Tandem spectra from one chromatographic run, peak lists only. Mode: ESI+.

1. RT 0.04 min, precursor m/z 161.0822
n	ProductMz	norm. int.
1	161.083	100
2	144.056	4
3	136.051	5
4	134.071	19
5	121.064	27
6	120.056	90
7	119.061	20
8	119.034	4
9	111.056	11
10	108.056	7
11	107.061	6
12	96.044	25
13	95.060	17
14	94.053	4
15	94.040	4
16	93.045	60
17	92.050	9
18	79.029	15

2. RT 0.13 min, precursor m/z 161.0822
n	ProductMz	norm. int.
1	161.083	100
2	136.051	6
3	134.071	15
4	133.101	4
5	121.064	23
6	120.056	80
7	119.060	17
8	119.034	6
9	111.056	9
10	108.056	5
11	107.061	6
12	105.070	4
13	96.045	23
14	95.061	18
15	94.053	3
16	93.045	48
17	92.050	6
18	79.029	11

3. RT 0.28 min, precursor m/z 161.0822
n	ProductMz	norm. int.
1	161.083	100
2	136.051	3
3	134.072	18
4	121.063	23
5	120.056	96
6	119.061	19
7	119.034	9
8	111.055	10
9	108.056	9
10	107.061	6
11	105.070	5
12	105.045	4
13	96.045	23
14	95.061	21
15	93.045	59
16	92.049	8
17	80.050	4
18	79.029	11

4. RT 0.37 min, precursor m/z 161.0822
n	ProductMz	norm. int.
1	161.083	100
2	144.055	3
3	136.051	4
4	134.071	19
5	133.101	2
6	121.064	26
7	120.056	84
8	119.061	16
9	119.034	5
10	111.055	8
11	108.056	7
12	107.061	4
13	96.044	19
14	95.060	17
15	94.040	5
16	93.045	50
17	92.049	8
18	79.029	11

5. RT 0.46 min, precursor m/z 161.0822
n	ProductMz	norm. int.
1	161.083	100
2	136.051	5
3	134.071	19
4	133.102	3
5	121.064	23
6	120.056	83
7	119.060	20
8	119.034	6
9	111.055	8
10	108.056	6
11	107.061	6
12	96.045	22
13	95.061	17
14	94.040	3
15	93.045	55
16	92.050	10
17	80.050	2
18	79.029	12

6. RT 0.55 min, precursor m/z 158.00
n	ProductMz	norm. int.
1	148.018	2
2	130.017	3
3	125.003	100
4	106.992	32
5	97.008	43
6	78.997	5

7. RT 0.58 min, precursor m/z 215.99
n	ProductMz	norm. int.
1	210.987	22
2	198.072	5
3	192.977	100
4	157.026	88
5	107.932	2

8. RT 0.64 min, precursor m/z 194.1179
n	ProductMz	norm. int.
1	194.118	100
2	179.094	1
3	176.107	4
4	176.070	1
5	175.119	1
6	162.092	1
7	151.075	1
8	148.112	1
9	135.044	29
10	132.073	1
11	124.051	1
12	121.990	2
13	121.089	2
14	107.049	2
15	88.022	1
16	86.097	2

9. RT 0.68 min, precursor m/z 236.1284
n	ProductMz	norm. int.
1	236.129	100
2	218.153	4
3	218.118	10
4	218.101	2
5	218.086	3
6	200.107	4
7	192.102	2
8	190.123	3
9	178.087	2
10	177.055	2
11	176.107	3
12	172.111	2
13	146.081	2
14	138.055	4
15	126.055	2
16	121.076	4
17	100.112	2
18	88.076	2

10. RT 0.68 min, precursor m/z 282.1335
n	ProductMz	norm. int.
1	282.133	100
2	264.123	2
3	240.123	7
4	236.128	30
5	224.092	14
6	222.113	3
7	218.118	3
8	194.118	11
9	191.107	5
10	178.086	14
11	176.107	2
12	160.076	4
13	151.076	9
14	149.096	8
15	132.081	2
16	111.081	2
17	107.086	2
18	105.070	2

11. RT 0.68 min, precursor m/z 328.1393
n	ProductMz	norm. int.
1	328.140	86
2	310.128	100
3	292.117	16
4	282.133	18
5	264.123	46
6	246.112	25
7	238.144	11
8	237.112	14
9	218.118	25
10	201.091	12
11	200.107	17
12	192.138	10
13	191.107	19
14	179.107	13
15	173.097	17
16	126.055	15
17	113.096	13
18	93.070	13

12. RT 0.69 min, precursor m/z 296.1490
n	ProductMz	norm. int.
1	296.149	100
2	278.176	3
3	278.140	2
4	278.103	2
5	254.139	2
6	250.144	16
7	238.108	15
8	236.129	6
9	192.102	3
10	186.076	3
11	178.086	4
12	174.092	2
13	166.086	2
14	151.076	2
15	148.112	2
16	111.081	14
17	94.065	2
18	88.039	12

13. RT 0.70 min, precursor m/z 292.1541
n	ProductMz	norm. int.
1	292.155	100
2	275.143	1
3	274.144	9
4	274.109	2
5	264.126	1
6	256.133	2
7	246.150	2
8	246.113	1
9	232.134	1
10	228.139	1
11	96.081	3

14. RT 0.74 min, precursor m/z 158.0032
n	ProductMz	norm. int.
1	148.019	3
2	125.003	100
3	120.981	3
4	106.992	33
5	102.970	3
6	97.008	42
7	84.960	10
8	78.997	5

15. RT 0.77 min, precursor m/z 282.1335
n	ProductMz	norm. int.
1	282.134	100
2	264.124	2
3	240.123	6
4	236.128	28
5	224.092	14
6	222.112	3
7	218.118	2
8	194.118	9
9	191.107	5
10	178.086	12
11	176.107	2
12	160.076	4
13	151.076	8
14	149.096	7
15	132.081	2
16	107.085	2
17	105.070	2
18	80.050	2

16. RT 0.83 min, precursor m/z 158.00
n	ProductMz	norm. int.
1	148.019	2
2	125.003	100
3	106.992	32
4	97.008	42
5	78.997	5

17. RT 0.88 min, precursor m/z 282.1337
n	ProductMz	norm. int.
1	282.134	100
2	264.123	2
3	240.123	5
4	236.128	29
5	224.092	12
6	222.113	3
7	218.118	2
8	194.118	10
9	191.107	6
10	178.086	14
11	176.107	2
12	160.076	3
13	151.076	9
14	149.096	7
15	132.081	2
16	107.086	2
17	105.070	2
18	94.065	2

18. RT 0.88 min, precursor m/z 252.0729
n	ProductMz	norm. int.
1	252.073	100
2	234.111	2
3	234.062	16
4	216.052	1
5	206.067	17
6	192.052	30
7	188.057	16
8	162.078	56
9	148.062	4
10	136.062	32
11	86.096	1

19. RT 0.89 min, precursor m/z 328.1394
n	ProductMz	norm. int.
1	328.138	92
2	310.129	100
3	292.117	15
4	282.134	14
5	266.139	10
6	264.123	36
7	246.113	19
8	238.143	11
9	237.112	13
10	218.118	21
11	200.107	17
12	192.138	12
13	191.107	17
14	173.096	16
15	142.087	18
16	126.055	11
17	113.096	15
18	93.070	13

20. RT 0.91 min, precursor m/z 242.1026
n	ProductMz	norm. int.
1	242.101	97
2	224.127	9
3	224.092	74
4	201.072	10
5	198.076	17
6	196.096	21
7	182.117	7
8	178.086	74
9	160.075	7
10	152.071	25
11	151.076	100
12	150.092	11
13	133.065	16
14	132.081	30
15	129.102	11
16	109.065	14
17	105.070	27
18	91.054	15

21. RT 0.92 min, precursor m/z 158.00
n	ProductMz	norm. int.
1	148.019	2
2	125.003	100
3	106.992	31
4	97.008	41
5	78.997	5

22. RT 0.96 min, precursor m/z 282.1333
n	ProductMz	norm. int.
1	282.134	100
2	264.124	2
3	240.123	6
4	236.128	27
5	224.092	13
6	222.112	3
7	218.118	2
8	194.118	10
9	191.107	5
10	178.086	13
11	176.107	2
12	160.076	3
13	151.076	8
14	149.096	7
15	132.081	2
16	107.086	1
17	105.070	2
18	80.050	2

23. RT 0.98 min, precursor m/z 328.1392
n	ProductMz	norm. int.
1	328.139	93
2	310.128	100
3	292.118	16
4	282.134	15
5	264.123	42
6	246.112	24
7	238.144	12
8	237.112	15
9	220.134	11
10	218.118	24
11	200.107	14
12	192.138	12
13	191.107	21
14	179.107	11
15	173.096	17
16	113.096	16
17	93.070	15
18	80.050	11

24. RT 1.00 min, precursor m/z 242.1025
n	ProductMz	norm. int.
1	242.103	100
2	224.128	4
3	224.092	66
4	206.080	4
5	198.076	15
6	196.096	21
7	182.118	7
8	178.086	53
9	168.103	3
10	152.071	13
11	151.076	85
12	150.091	7
13	134.096	3
14	133.065	10
15	132.081	19
16	109.065	13
17	105.070	13
18	91.054	12

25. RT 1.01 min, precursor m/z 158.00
n	ProductMz	norm. int.
1	148.019	2
2	125.003	100
3	106.992	32
4	97.008	41
5	78.997	5

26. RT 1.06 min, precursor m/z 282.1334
n	ProductMz	norm. int.
1	282.134	100
2	264.123	2
3	240.123	6
4	236.128	29
5	224.092	13
6	222.113	3
7	218.118	2
8	194.118	11
9	191.107	5
10	178.086	15
11	176.107	2
12	160.076	4
13	151.076	9
14	149.096	8
15	136.062	3
16	132.081	2
17	111.081	2
18	105.070	2

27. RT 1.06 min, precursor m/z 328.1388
n	ProductMz	norm. int.
1	328.140	82
2	310.128	100
3	292.118	14
4	282.134	14
5	264.123	55
6	246.113	23
7	238.144	11
8	237.112	9
9	220.134	10
10	218.118	26
11	200.107	13
12	191.107	19
13	179.107	14
14	173.097	12
15	126.055	14
16	113.096	12
17	93.070	12
18	80.050	11

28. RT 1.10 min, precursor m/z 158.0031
n	ProductMz	norm. int.
1	148.019	2
2	125.003	100
3	106.992	32
4	97.008	41
5	78.997	5

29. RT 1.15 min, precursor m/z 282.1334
n	ProductMz	norm. int.
1	282.134	100
2	264.123	2
3	240.123	6
4	236.128	29
5	224.092	13
6	222.113	3
7	218.118	2
8	194.118	10
9	191.107	6
10	178.086	14
11	176.107	2
12	160.076	4
13	151.076	8
14	149.096	8
15	136.062	5
16	132.081	2
17	111.081	2
18	105.070	2

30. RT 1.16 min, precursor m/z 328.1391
n	ProductMz	norm. int.
1	328.138	94
2	310.128	100
3	292.118	13
4	282.134	18
5	264.123	48
6	246.113	26
7	238.144	12
8	220.134	10
9	218.118	23
10	200.107	15
11	191.107	17
12	179.107	15
13	173.096	13
14	126.055	21
15	113.096	13
16	112.039	15
17	93.070	11
18	80.050	13

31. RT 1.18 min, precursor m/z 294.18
n	ProductMz	norm. int.
1	277.155	13
2	277.120	3
3	276.127	3
4	147.113	9
5	147.077	7
6	130.087	4
7	130.050	6
8	129.102	27
9	120.081	18
10	101.108	5
11	84.081	100

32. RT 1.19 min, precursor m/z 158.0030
n	ProductMz	norm. int.
1	148.019	3
2	125.003	100
3	106.992	31
4	97.008	42
5	78.997	5

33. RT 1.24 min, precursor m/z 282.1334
n	ProductMz	norm. int.
1	282.134	100
2	264.123	2
3	240.123	6
4	236.128	29
5	224.092	13
6	222.112	3
7	218.118	2
8	194.118	11
9	191.107	5
10	178.086	13
11	176.107	2
12	160.076	4
13	151.076	8
14	149.096	7
15	136.062	3
16	132.081	2
17	111.081	2
18	105.070	2

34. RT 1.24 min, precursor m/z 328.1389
n	ProductMz	norm. int.
1	328.139	100
2	310.128	100
3	292.118	12
4	282.134	20
5	264.123	43
6	246.113	23
7	238.144	10
8	237.113	10
9	218.118	23
10	200.107	14
11	191.107	16
12	179.107	16
13	173.096	11
14	126.055	24
15	113.096	12
16	112.039	18
17	88.039	9
18	80.050	17

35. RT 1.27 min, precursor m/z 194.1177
n	ProductMz	norm. int.
1	194.118	100
2	179.094	2
3	176.107	4
4	176.071	2
5	170.973	5
6	166.086	1
7	165.091	1
8	151.076	3
9	150.092	1
10	149.060	2
11	148.112	1
12	148.076	1
13	142.978	2
14	141.970	2
15	135.044	32
16	121.989	2
17	107.049	2
18	98.060	1

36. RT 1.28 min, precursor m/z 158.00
n	ProductMz	norm. int.
1	148.019	2
2	125.003	100
3	106.992	32
4	97.008	41
5	78.997	5

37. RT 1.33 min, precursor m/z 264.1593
n	ProductMz	norm. int.
1	264.160	100
2	246.150	1
3	246.112	2
4	218.117	1
5	204.102	1
6	190.071	1
7	162.092	1
8	144.066	11

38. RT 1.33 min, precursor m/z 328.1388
n	ProductMz	norm. int.
1	328.139	100
2	310.128	98
3	292.118	10
4	282.133	19
5	264.123	46
6	246.113	21
7	237.112	9
8	220.134	9
9	218.118	23
10	200.108	12
11	191.107	15
12	179.107	12
13	173.096	10
14	126.057	24
15	113.098	8
16	112.041	19
17	93.072	9
18	80.051	13

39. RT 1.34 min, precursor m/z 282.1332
n	ProductMz	norm. int.
1	282.134	100
2	264.122	3
3	240.123	6
4	236.128	27
5	224.092	12
6	222.112	3
7	218.118	2
8	194.118	10
9	191.107	5
10	178.086	14
11	176.107	2
12	160.076	4
13	151.076	9
14	149.096	8
15	132.081	2
16	131.086	2
17	111.081	2
18	105.070	2

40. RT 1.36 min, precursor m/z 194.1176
n	ProductMz	norm. int.
1	194.118	100
2	179.094	1
3	176.107	3
4	176.070	3
5	170.973	5
6	166.086	1
7	165.091	1
8	152.057	1
9	151.076	2
10	149.060	2
11	148.076	1
12	142.978	2
13	141.971	2
14	135.080	1
15	135.044	32
16	121.088	1
17	107.049	2

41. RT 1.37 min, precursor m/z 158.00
n	ProductMz	norm. int.
1	148.019	2
2	125.003	100
3	106.992	31
4	97.008	42
5	78.997	5

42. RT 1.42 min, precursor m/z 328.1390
n	ProductMz	norm. int.
1	328.140	83
2	310.128	100
3	292.118	15
4	282.134	13
5	264.123	43
6	246.113	25
7	238.144	14
8	237.112	15
9	218.118	27
10	200.107	15
11	191.107	21
12	179.107	13
13	173.096	15
14	133.101	10
15	126.055	12
16	113.096	17
17	93.070	11
18	80.050	11

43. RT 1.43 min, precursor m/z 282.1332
n	ProductMz	norm. int.
1	282.134	100
2	264.124	3
3	240.123	6
4	236.128	26
5	224.092	11
6	222.113	3
7	218.118	3
8	194.118	9
9	191.107	5
10	178.086	12
11	176.107	2
12	160.076	4
13	151.076	8
14	149.096	7
15	132.081	2
16	107.085	2
17	105.070	2
18	94.065	2

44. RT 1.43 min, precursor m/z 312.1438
n	ProductMz	norm. int.
1	312.144	100
2	295.129	3
3	294.168	3
4	294.136	15
5	294.096	12
6	266.138	16
7	266.102	19
8	248.128	9
9	248.093	6
10	220.098	8
11	206.082	6
12	203.106	16
13	193.123	7
14	175.112	11
15	152.071	6
16	126.055	6
17	95.086	6
18	80.050	3

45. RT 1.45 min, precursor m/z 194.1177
n	ProductMz	norm. int.
1	194.118	100
2	176.107	4
3	176.071	2
4	170.973	4
5	166.086	2
6	152.057	1
7	150.092	1
8	149.060	1
9	148.076	1
10	142.978	2
11	141.970	2
12	135.081	1
13	135.044	33
14	107.050	2

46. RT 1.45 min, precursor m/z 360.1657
n	ProductMz	norm. int.
1	342.155	99
2	342.116	12
3	325.092	13
4	324.145	100
5	306.134	12
6	296.150	26
7	278.140	56
8	260.129	20
9	252.159	12
10	246.112	28
11	205.122	25
12	201.091	12
13	200.108	42
14	173.096	36
15	172.113	12
16	135.081	32
17	93.070	22
18	80.050	24

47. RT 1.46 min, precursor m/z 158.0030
n	ProductMz	norm. int.
1	148.019	2
2	125.003	100
3	106.992	33
4	97.008	41
5	78.997	5

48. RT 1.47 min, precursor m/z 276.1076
n	ProductMz	norm. int.
1	186.076	11
2	168.066	16
3	144.066	20
4	138.055	100
5	126.055	18
6	109.029	3
7	98.060	7
8	96.045	7
9	84.045	4

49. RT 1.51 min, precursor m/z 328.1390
n	ProductMz	norm. int.
1	328.140	78
2	310.128	100
3	292.117	18
4	282.134	16
5	264.123	45
6	246.113	27
7	238.144	16
8	237.112	15
9	218.118	29
10	200.107	19
11	191.107	22
12	173.096	17
13	133.101	12
14	126.055	13
15	113.096	20
16	93.070	17
17	88.039	12
18	80.050	14

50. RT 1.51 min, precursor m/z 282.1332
n	ProductMz	norm. int.
1	282.134	100
2	264.121	3
3	240.123	6
4	236.128	30
5	224.092	12
6	222.113	3
7	218.118	2
8	194.118	10
9	191.107	5
10	178.087	14
11	176.107	2
12	160.076	4
13	151.076	8
14	149.096	7
15	132.081	2
16	111.081	2
17	107.086	2
18	105.070	3

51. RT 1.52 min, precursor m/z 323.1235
n	ProductMz	norm. int.
1	323.124	100
2	305.148	7
3	305.113	34
4	305.076	7
5	287.100	6
6	279.133	5
7	278.103	3
8	277.145	3
9	277.118	13
10	263.103	6
11	261.123	7
12	260.092	2
13	259.134	3
14	259.107	8
15	234.112	2
16	161.097	2
17	147.081	3
18	133.101	2

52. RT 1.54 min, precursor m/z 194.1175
n	ProductMz	norm. int.
1	194.118	100
2	176.107	4
3	176.071	2
4	170.973	2
5	166.087	1
6	149.060	1
7	148.111	1
8	148.076	1
9	142.978	1
10	141.970	1
11	135.080	2
12	135.044	31
13	121.089	1
14	107.049	2
15	93.070	1
16	85.028	1

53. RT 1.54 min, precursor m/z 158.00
n	ProductMz	norm. int.
1	148.019	2
2	125.003	100
3	106.992	31
4	97.008	42
5	78.997	5

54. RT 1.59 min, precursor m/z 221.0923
n	ProductMz	norm. int.
1	221.094	56
2	204.066	5
3	203.121	4
4	203.082	17
5	193.099	4
6	186.056	3
7	179.107	2
8	176.072	2
9	175.113	3
10	175.087	100
11	161.097	4
12	158.060	33
13	157.077	9
14	147.081	3
15	133.102	2
16	132.045	8
17	130.065	19

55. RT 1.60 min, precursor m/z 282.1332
n	ProductMz	norm. int.
1	282.134	100
2	264.122	2
3	240.123	6
4	236.128	31
5	224.092	13
6	222.113	3
7	218.118	2
8	194.118	11
9	191.107	5
10	178.087	15
11	176.107	2
12	160.076	3
13	151.076	8
14	149.096	8
15	132.081	2
16	111.081	2
17	107.086	2
18	105.070	3

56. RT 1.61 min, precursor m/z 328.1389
n	ProductMz	norm. int.
1	328.138	59
2	310.128	100
3	292.117	14
4	282.134	11
5	264.123	46
6	246.112	24
7	238.144	14
8	237.112	16
9	218.118	27
10	200.107	15
11	192.139	11
12	191.107	22
13	179.107	10
14	173.096	16
15	145.101	9
16	113.096	18
17	93.070	15
18	80.050	10

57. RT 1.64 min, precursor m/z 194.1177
n	ProductMz	norm. int.
1	194.118	100
2	177.102	1
3	176.107	3
4	176.070	2
5	170.974	2
6	166.086	1
7	149.060	1
8	148.112	1
9	148.076	1
10	142.978	1
11	135.080	2
12	135.044	26
13	121.089	2
14	107.049	1
15	85.029	1

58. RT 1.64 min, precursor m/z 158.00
n	ProductMz	norm. int.
1	148.018	3
2	125.003	100
3	106.992	31
4	97.008	41
5	78.997	5

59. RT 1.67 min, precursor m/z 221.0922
n	ProductMz	norm. int.
1	221.094	45
2	204.066	4
3	203.121	4
4	203.082	16
5	176.071	2
6	175.087	100
7	161.096	2
8	158.060	31
9	157.077	8
10	132.045	9
11	130.065	16

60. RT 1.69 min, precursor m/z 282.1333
n	ProductMz	norm. int.
1	282.133	100
2	264.122	2
3	240.123	7
4	236.128	30
5	224.092	12
6	222.113	3
7	218.118	2
8	194.118	10
9	191.107	5
10	178.086	14
11	176.107	2
12	160.076	4
13	151.076	8
14	149.096	7
15	132.081	2
16	111.081	2
17	105.070	2
18	94.065	2

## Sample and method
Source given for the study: environmental samples
MS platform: Q Exactive
Method: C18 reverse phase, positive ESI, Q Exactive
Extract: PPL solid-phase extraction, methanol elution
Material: seawater dissolved organic matter
Latitude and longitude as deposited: 34.85 N, 121.44 W
Data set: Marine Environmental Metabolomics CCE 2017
